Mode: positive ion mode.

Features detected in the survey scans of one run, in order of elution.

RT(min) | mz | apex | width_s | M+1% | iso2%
9.14 | 792.321 | 2.1e1 | 5 | - | -
9.14 | 471.222 | 1.5e1 | 4 | - | -
9.16 | 419.208 | 4.8e1 | 5 | - | -
9.18 | 100.515 | 2.2e1 | 4 | - | -
9.18 | 102.018 | 1.6e1 | 10 | - | -
9.19 | 128.957 | 4.5e1 | 6 | - | -
9.22 | 130.969 | 5.3e1 | 11 | - | -
9.22 | 169.976 | 1.5e1 | 5 | - | -
9.23 | 158.005 | 3.6e1 | 7 | - | -
9.23 | 154.996 | 1.8e1 | 5 | - | -
9.25 | 100.511 | 1.8e1 | 10 | - | -
9.28 | 139.990 | 2.1e1 | 14 | - | -
9.28 | 277.169 | 1.3e1 | 4 | - | -
9.32 | 128.954 | 4.4e1 | 29 | - | -
9.32 | 111.985 | 2.0e1 | 4 | - | -
9.33 | 143.963 | 1.8e1 | 7 | - | -
9.33 | 417.223 | 1.5e1 | 5 | - | -
9.33 | 159.960 | 1.3e1 | 3 | - | -
9.34 | 115.970 | 2.6e1 | 7 | - | -
9.34 | 100.511 | 1.5e1 | 5 | - | -
9.34 | 114.970 | 1.3e1 | 3 | - | -
9.37 | 186.954 | 3.7e1 | 7 | - | -
9.38 | 111.988 | 1.9e1 | 5 | - | -
9.38 | 102.022 | 1.7e1 | 3 | - | -
9.39 | 130.009 | 2.5e1 | 9 | - | -
9.40 | 141.962 | 3.7e1 | 14 | - | -
9.41 | 154.996 | 2.7e1 | 5 | - | -
9.42 | 100.515 | 2.4e1 | 14 | - | -
9.45 | 143.960 | 1.5e1 | 7 | - | -
9.50 | 111.985 | 2.1e1 | 3 | - | -
9.51 | 316.271 | 3.1e1 | 6 | - | -
9.51 | 115.974 | 1.7e1 | 5 | - | -
9.52 | 186.960 | 5.1e1 | 10 | - | -
9.52 | 110.020 | 2.7e1 | 6 | - | -
9.54 | 130.015 | 1.4e1 | 7 | - | -
9.56 | 113.969 | 5.3e1 | 60 | - | -
9.56 | 169.970 | 1.3e1 | 3 | - | -
9.56 | 111.524 | 1.6e1 | 15 | - | -
9.57 | 293.202 | 1.6e1 | 4 | - | -
9.58 | 115.968 | 2.0e1 | 11 | - | -
9.58 | 333.189 | 1.7e1 | 4 | - | -
9.59 | 112.020 | 5.4e1 | 19 | - | -
9.62 | 141.963 | 4.4e1 | 26 | - | -
9.62 | 110.020 | 2.4e1 | 5 | - | -
9.63 | 241.872 | 1.3e1 | 4 | - | -
9.64 | 158.006 | 3.2e1 | 7 | - | -
9.66 | 139.993 | 2.6e1 | 3 | - | -
9.66 | 100.513 | 2.4e1 | 31 | - | -
9.67 | 143.965 | 1.6e1 | 10 | - | -
9.68 | 130.970 | 5.3e1 | 21 | - | -
9.68 | 130.010 | 1.8e1 | 9 | - | -
9.69 | 111.987 | 1.3e1 | 3 | - | -
9.73 | 112.019 | 4.7e1 | 11 | - | -
9.73 | 186.955 | 3.6e1 | 7 | - | -
9.74 | 113.966 | 4.9e1 | 5 | - | -
9.74 | 1191.766 | 2.1e1 | 2 | - | -
9.74 | 953.209 | 2.1e1 | 3 | 91 | -
9.75 | 275.198 | 2.9e1 | 3 | - | -
9.75 | 947.432 | 1.6e1 | 3 | - | -
9.76 | 1179.543 | 4.4e1 | 9 | - | -
9.76 | 1183.292 | 2.0e1 | 4 | - | -
9.78 | 944.435 | 1.8e1 | 5 | - | -
9.78 | 143.961 | 1.6e1 | 3 | - | -
9.78 | 1192.276 | 1.4e1 | 6 | - | -
9.78 | 1179.287 | 5.6e1 | 6 | - | -
9.78 | 953.437 | 3.3e1 | 6 | - | -
9.78 | 1191.297 | 3.2e1 | 4 | - | -
9.78 | 943.419 | 2.9e1 | 6 | - | -
9.78 | 944.036 | 2.9e1 | 9 | - | -
9.78 | 1191.782 | 2.1e1 | 6 | - | -
9.78 | 947.030 | 2.1e1 | 4 | 68 | -
9.78 | 1183.505 | 1.9e1 | 5 | - | -
9.78 | 111.525 | 1.7e1 | 4 | - | -
9.79 | 943.630 | 3.6e1 | 7 | - | -
9.79 | 944.015 | 3.6e1 | 4 | - | -
9.79 | 1179.042 | 3.5e1 | 3 | - | -
9.79 | 953.026 | 3.1e1 | 8 | - | -
9.79 | 111.989 | 1.5e1 | 5 | - | -
9.80 | 953.231 | 3.7e1 | 5 | - | -
9.80 | 943.823 | 3.0e1 | 5 | - | -
9.81 | 953.004 | 2.2e1 | 4 | - | -
9.83 | 241.880 | 1.5e1 | 4 | - | -
9.87 | 130.970 | 4.4e1 | 12 | - | -
9.87 | 158.006 | 3.8e1 | 23 | - | -
9.87 | 182.983 | 1.4e1 | 8 | - | -
9.88 | 128.956 | 4.1e1 | 14 | - | -
9.90 | 184.980 | 2.1e1 | 3 | - | -
9.91 | 141.963 | 4.4e1 | 2 | - | -
9.92 | 140.993 | 1.8e1 | 4 | - | -
9.94 | 130.973 | 4.1e1 | 4 | - | -
9.99 | 387.172 | 2.3e1 | 5 | - | -
9.99 | 169.975 | 1.4e1 | 5 | - | -
10.01 | 141.963 | 3.7e1 | 6 | - | -
10.01 | 182.974 | 1.4e1 | 4 | - | -
10.02 | 102.020 | 1.3e1 | 4 | - | -
10.04 | 115.970 | 2.5e1 | 13 | - | -
10.05 | 128.955 | 3.8e1 | 32 | - | -
10.05 | 111.526 | 1.7e1 | 11 | - | -
10.06 | 186.958 | 3.8e1 | 8 | - | -
10.09 | 139.991 | 2.8e1 | 10 | - | -
10.09 | 184.984 | 1.6e1 | 4 | - | -
10.10 | 130.970 | 4.1e1 | 26 | - | -
10.11 | 446.227 | 5.9e1 | 7 | - | -
10.14 | 241.882 | 1.3e1 | 4 | - | -
10.16 | 139.988 | 2.1e1 | 3 | - | -
10.16 | 346.280 | 4.8e1 | 8 | - | -
10.18 | 293.204 | 2.1e1 | 7 | - | -
10.20 | 158.006 | 2.9e1 | 5 | - | -
10.20 | 111.122 | 1.4e1 | 4 | - | -
10.21 | 337.221 | 6.2e1 | 7 | 28 | -
10.21 | 113.969 | 5.1e1 | 11 | 16 | -
10.22 | 111.988 | 1.5e1 | 5 | - | -
10.22 | 382.248 | 1.4e1 | 4 | - | -
10.23 | 1034.451 | 1.5e1 | 5 | - | -
10.25 | 141.965 | 4.2e1 | 8 | - | -
10.25 | 1033.432 | 2.4e1 | 7 | - | -
10.26 | 186.956 | 3.1e1 | 7 | - | -
10.26 | 115.968 | 1.7e1 | 9 | - | -
10.27 | 184.988 | 2.0e1 | 12 | - | -
10.28 | 368.129 | 5.6e1 | 8 | - | -
10.29 | 111.524 | 1.6e1 | 14 | - | -
10.30 | 346.277 | 5.2e1 | 4 | - | -
10.30 | 113.966 | 3.8e1 | 5 | - | -
10.30 | 366.627 | 2.0e1 | 6 | - | -
10.30 | 135.122 | 1.6e1 | 7 | - | -
10.30 | 112.520 | 1.4e1 | 6 | - | -
10.31 | 677.318 | 6.9e1 | 5 | - | -
10.31 | 498.279 | 6.5e1 | 5 | - | -
10.31 | 243.204 | 2.8e1 | 8 | - | -
10.33 | 571.203 | 4.1e1 | 5 | - | -
10.33 | 704.783 | 2.9e1 | 5 | - | -
10.33 | 575.215 | 2.0e1 | 6 | 59 | -
10.33 | 139.993 | 2.0e1 | 4 | - | -
10.33 | 309.198 | 1.7e1 | 7 | - | -
10.34 | 677.328 | 7.3e1 | 7 | - | -
10.34 | 368.630 | 2.5e1 | 4 | - | -
10.34 | 633.247 | 2.1e1 | 4 | - | -
10.34 | 715.261 | 1.8e1 | 4 | - | -
10.34 | 779.240 | 1.8e1 | 2 | - | -
10.35 | 515.293 | 5.8e1 | 5 | - | -
10.35 | 715.289 | 2.6e1 | 3 | 42 | -
10.36 | 158.006 | 2.4e1 | 8 | - | -
10.37 | 141.967 | 4.1e1 | 4 | - | -
10.37 | 474.223 | 2.2e1 | 3 | - | -
10.38 | 390.303 | 2.6e1 | 5 | - | -
10.39 | 100.513 | 2.6e1 | 23 | - | -
10.40 | 381.243 | 3.2e1 | 9 | - | -
10.41 | 113.969 | 4.6e1 | 14 | - | -
10.41 | 1033.447 | 2.1e1 | 5 | - | -
10.41 | 154.991 | 2.0e1 | 5 | - | -
10.44 | 130.014 | 1.5e1 | 12 | - | -
10.44 | 143.961 | 1.8e1 | 5 | - | -
10.45 | 139.991 | 2.6e1 | 4 | - | -
10.45 | 516.278 | 1.3e1 | 3 | - | -
10.46 | 158.005 | 2.8e1 | 9 | - | -
10.47 | 130.973 | 3.6e1 | 10 | - | -
10.48 | 492.238 | 2.9e1 | 6 | - | -
10.49 | 141.965 | 4.1e1 | 4 | - | -
10.49 | 115.971 | 2.3e1 | 10 | - | -
10.51 | 111.526 | 2.7e1 | 8 | - | -
10.55 | 337.253 | 1.6e1 | 4 | - | -
10.55 | 569.201 | 3.9e1 | 7 | - | -
10.55 | 368.628 | 3.0e1 | 4 | - | -
10.55 | 480.280 | 1.4e1 | 5 | - | -
10.55 | 1070.862 | 1.3e1 | 4 | - | -
10.56 | 730.728 | 3.0e1 | 4 | - | -
10.56 | 286.112 | 2.7e1 | 3 | - | -
10.56 | 779.231 | 2.6e1 | 7 | - | -
10.56 | 1372.631 | 2.5e1 | 3 | - | -
10.56 | 696.802 | 2.0e1 | 6 | - | -
10.57 | 1044.940 | 4.5e1 | 4 | - | -
10.57 | 593.205 | 4.1e1 | 4 | - | -
10.57 | 731.722 | 2.1e1 | 8 | - | -
10.57 | 471.062 | 1.9e1 | 6 | - | -
10.57 | 772.237 | 1.6e1 | 7 | - | -
10.57 | 628.241 | 1.3e1 | 6 | - | -
10.58 | 733.226 | 6.1e1 | 4 | - | -
10.58 | 723.382 | 3.7e1 | 3 | - | -
10.58 | 293.205 | 2.4e1 | 7 | - | -
10.59 | 673.261 | 6.7e1 | 8 | - | -
10.59 | 262.218 | 5.7e1 | 8 | - | -
10.59 | 1353.626 | 5.5e1 | 6 | - | -
10.59 | 678.335 | 4.7e1 | 5 | - | -
10.59 | 571.204 | 3.3e1 | 5 | - | -
10.59 | 366.629 | 2.1e1 | 5 | - | -
10.59 | 244.209 | 2.1e1 | 3 | - | -
10.59 | 667.219 | 1.8e1 | 4 | - | -
10.59 | 726.235 | 1.8e1 | 5 | - | -
10.59 | 184.985 | 1.4e1 | 9 | - | -
10.60 | 1048.447 | 3.7e1 | 9 | 38 | -
10.60 | 368.128 | 7.5e1 | 7 | - | -
10.60 | 1370.634 | 6.5e1 | 5 | 84 | -
10.60 | 1042.425 | 5.2e1 | 6 | - | -
10.60 | 1406.530 | 4.9e1 | 7 | 87 | 44
10.60 | 1354.604 | 3.9e1 | 6 | - | -
10.60 | 1045.436 | 3.2e1 | 6 | - | -
10.60 | 716.276 | 2.9e1 | 7 | - | -
10.60 | 293.195 | 2.5e1 | 4 | - | -
10.60 | 365.626 | 1.9e1 | 6 | - | -
10.61 | 715.281 | 6.4e1 | 8 | - | -
